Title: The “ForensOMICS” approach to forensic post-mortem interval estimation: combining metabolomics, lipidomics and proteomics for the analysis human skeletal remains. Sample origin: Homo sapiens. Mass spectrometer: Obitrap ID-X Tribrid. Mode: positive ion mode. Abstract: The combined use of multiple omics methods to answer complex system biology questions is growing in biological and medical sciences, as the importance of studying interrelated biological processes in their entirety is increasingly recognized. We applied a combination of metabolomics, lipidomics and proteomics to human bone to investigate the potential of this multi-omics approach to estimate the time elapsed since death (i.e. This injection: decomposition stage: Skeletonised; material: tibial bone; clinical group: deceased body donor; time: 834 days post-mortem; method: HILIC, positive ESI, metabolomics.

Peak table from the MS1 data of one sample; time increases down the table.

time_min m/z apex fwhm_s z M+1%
2.81 290.2067 1.0e5 6 - -
2.81 171.1123 9.4e4 9 - -
2.81 180.1014 8.7e4 4 - -
2.81 413.2388 8.5e4 8 - -
2.82 479.6427 2.2e5 6 3 45
2.82 197.0915 1.8e5 5 - -
2.82 264.0948 1.5e5 6 - -
2.82 169.0966 1.1e5 5 - -
2.82 208.1074 6.6e4 3 - -
2.84 116.0702 1.4e5 6 - -
2.85 524.0024 2.8e5 6 - -
2.85 210.1230 2.7e5 5 - -
2.85 594.4436 2.4e5 5 - -
2.85 776.9873 2.2e5 9 - -
2.85 836.0850 2.1e5 5 - -
2.85 242.1492 2.0e5 6 - -
2.85 563.4009 2.0e5 2 - -
2.85 258.1440 1.8e5 4 - -
2.85 280.1260 1.7e5 4 - -
2.85 487.9733 1.6e5 4 3 47
2.85 170.1031 1.6e5 2 - -
2.85 211.1071 1.5e5 10 - -
2.85 880.1110 1.4e5 3 - -
2.85 506.3914 1.3e5 5 - -
2.85 721.5049 1.3e5 4 - -
2.85 473.2983 1.1e5 6 3 69
2.85 369.2129 1.0e5 4 - -
2.85 277.1151 1.0e5 6 - -
2.85 622.4391 9.8e4 6 - -
2.85 778.5456 9.2e4 10 - -
2.85 580.4280 9.2e4 6 - -
2.85 458.6231 8.9e4 6 - -
2.85 371.1920 8.9e4 5 - -
2.85 552.4821 8.9e4 11 - -
2.85 468.3887 8.7e4 5 - -
2.85 254.1491 8.7e4 6 - -
2.85 412.2183 8.1e4 4 - -
2.85 253.1902 8.1e4 11 - -
2.85 441.2334 8.0e4 5 - -
2.85 817.6419 7.7e4 15 - -
2.85 463.2163 7.6e4 7 - -
2.85 609.3856 7.3e4 10 - -
2.85 286.1865 6.7e4 4 - -
2.85 598.0842 6.7e4 5 - -
2.85 430.2640 6.6e4 12 - -
2.85 135.0549 6.6e4 4 - -
2.85 421.2069 6.5e4 3 - -
2.85 464.2104 6.3e4 8 - -
2.86 172.1326 1.0e5 3 - -
2.86 224.1002 9.9e4 6 - -
2.86 274.1389 8.3e4 5 - -
2.86 212.1387 7.9e4 5 - -
2.86 138.0545 7.8e4 4 - -
2.86 341.2428 7.2e4 4 - -
2.86 167.1174 7.1e4 4 - -
2.86 486.2914 6.5e4 4 - -
2.86 212.1023 6.4e4 4 - -
2.87 507.2437 1.7e5 4 - -
2.87 238.0791 9.6e4 4 - -
2.87 593.0866 6.4e4 20 - -
2.88 204.1224 3.2e5 4 - -
2.88 323.1683 3.1e5 5 1 14
2.88 284.1599 2.8e5 6 - -
2.88 805.4951 2.5e5 5 2 76
2.88 301.1861 1.6e5 4 - -
2.88 198.1231 1.6e5 6 - -
2.88 183.1122 1.3e5 17 - -
2.88 796.9825 1.0e5 5 - -
2.88 447.2224 9.6e4 4 - -
2.88 408.2216 7.3e4 3 - -
2.88 749.0364 6.9e4 15 - -
2.88 256.1648 6.5e4 7 - -
2.88 788.4711 6.5e4 4 - -
2.89 553.3534 1.9e5 3 - -
2.89 173.4613 1.5e5 2 - -
2.89 338.1678 1.4e5 4 - -
2.89 316.1858 1.3e5 3 - -
2.89 312.1543 1.2e5 7 - -
2.89 471.2915 8.5e4 4 - -
2.89 454.2657 7.4e4 3 - -
2.89 406.2075 6.4e4 6 - -
2.90 142.0494 1.5e5 5 - -
2.90 114.0545 1.3e5 5 - -
2.90 276.1546 1.2e5 4 - -
2.91 130.0858 2.6e5 5 - -
2.91 199.0707 1.8e5 5 - -
2.91 269.0526 1.1e5 4 - -
2.91 203.1020 8.5e4 3 - -
2.92 842.5244 2.5e5 6 - -
2.92 256.1171 1.4e5 5 - -
2.92 568.0287 1.4e5 6 - -
2.92 399.3575 1.2e5 4 - -
2.93 184.1074 2.0e5 8 - -
2.93 110.0596 1.4e5 4 - -
2.93 310.1251 1.3e5 4 - -
2.93 142.0858 1.1e5 6 - -
2.93 325.1495 7.2e4 7 - -
2.94 184.9849 6.8e4 14 - -
2.94 124.0389 6.5e4 5 - -
2.95 564.3572 3.6e5 3 1 33
